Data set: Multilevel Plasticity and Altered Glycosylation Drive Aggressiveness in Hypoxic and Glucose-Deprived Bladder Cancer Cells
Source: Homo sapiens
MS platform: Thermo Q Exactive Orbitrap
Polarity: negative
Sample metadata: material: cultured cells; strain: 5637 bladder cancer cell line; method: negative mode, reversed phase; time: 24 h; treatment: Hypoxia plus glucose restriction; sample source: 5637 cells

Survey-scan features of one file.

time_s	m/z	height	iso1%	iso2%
2	178.9691	1.5e5	-	-
2	397.8695	1.1e5	-	-
2	106.9921	3.8e5	-	-
2	178.9641	2.4e5	-	-
4	300.8911	2.6e5	-	-
4	125.8982	1.9e5	-	-
4	185.8925	1.3e5	-	-
4	368.8447	8.7e4	-	-
4	469.7989	7.9e4	-	-
4	435.8211	6.4e4	-	-
4	207.9413	6.3e4	-	-
4	397.8566	6.2e4	-	-
4	272.9599	5.6e4	-	-
5	161.9253	4.3e5	-	-
5	212.8848	3.7e5	-	-
5	156.9388	2.4e5	-	-
5	151.9857	2.2e5	-	-
5	311.8342	2.2e5	-	-
5	205.9235	1.5e5	-	-
5	145.9302	1.4e5	-	-
5	421.8412	1.3e5	-	-
5	339.8406	1.1e5	-	-
5	379.8215	6.4e4	-	-
5	454.8054	6.4e4	-	-
5	182.9667	6.0e4	-	-
6	225.0019	2.5e5	-	-
6	281.8558	1.9e5	-	-
6	367.8363	1.9e5	-	-
6	195.8881	1.6e5	-	-
6	328.8369	9.4e4	-	-
6	212.9161	7.5e4	-	-
6	338.8328	6.0e4	-	-
8	297.8281	4.3e5	-	-
8	184.9341	2.8e5	-	-
8	262.8594	1.7e5	-	-
8	212.9583	7.7e4	-	-
8	342.8158	7.6e4	-	-
8	413.8419	5.6e4	-	-
9	326.8311	1.5e5	-	-
9	241.8939	1.2e5	-	-
9	325.8347	1.2e5	-	-
9	301.8625	6.1e4	-	-
9	134.9138	5.3e4	-	-
10	267.9113	5.9e5	-	-
10	140.9855	3.4e5	-	-
10	166.9240	2.7e5	-	-
10	178.9490	2.6e5	-	-
10	279.8624	2.5e5	-	-
10	299.8252	1.6e5	-	-
10	321.8900	1.3e5	-	-
10	248.9005	1.1e5	-	-
10	222.9261	7.9e4	-	-
10	120.8980	6.7e4	-	-
10	296.8405	6.5e4	-	-
10	92.9190	5.8e4	-	-
12	134.9873	5.3e5	-	-
12	341.8667	1.4e5	-	-
12	179.0022	9.4e4	-	-
12	172.1420	6.0e4	-	-
12	269.9071	5.4e4	-	-
12	289.8546	5.1e4	-	-
12	142.8753	4.5e4	-	-
13	180.9816	3.9e5	-	-
13	295.9063	3.5e5	-	-
13	239.9159	2.5e5	-	-
13	369.8619	1.6e5	-	-
13	152.8945	1.5e5	-	-
13	101.9239	8.4e4	-	-
13	229.9644	7.6e4	-	-
13	150.9884	6.8e4	-	-
13	318.7995	6.6e4	-	-
14	163.9409	4.6e5	-	-
14	240.9029	4.4e5	-	-
14	252.9466	4.2e5	-	-
14	222.9136	4.0e5	-	-
14	307.8676	3.9e5	-	-
14	178.9157	3.7e5	-	-
14	210.9498	3.7e5	-	-
14	182.9545	3.7e5	-	-
14	230.9567	3.2e5	-	-
14	170.8838	2.8e5	-	-
14	230.8827	2.5e5	-	-
14	441.7911	1.6e5	-	-
16	167.9727	4.3e5	-	-
16	213.8833	2.1e5	-	-
16	267.8994	1.7e5	-	-
16	186.8560	1.6e5	-	-
16	250.8590	1.6e5	-	-
16	369.8742	1.1e5	-	-
17	87.9243	3.2e5	-	-
17	299.8832	2.2e5	-	-
17	147.9415	1.2e5	-	-
17	317.8811	9.2e4	-	-
17	150.9884	6.9e4	-	-
17	283.8524	6.4e4	-	-
17	316.8719	6.1e4	-	-
17	136.8715	5.8e4	-	-
18	324.8472	4.1e5	-	-
18	223.9122	3.1e5	-	-
18	305.8617	3.0e5	-	-
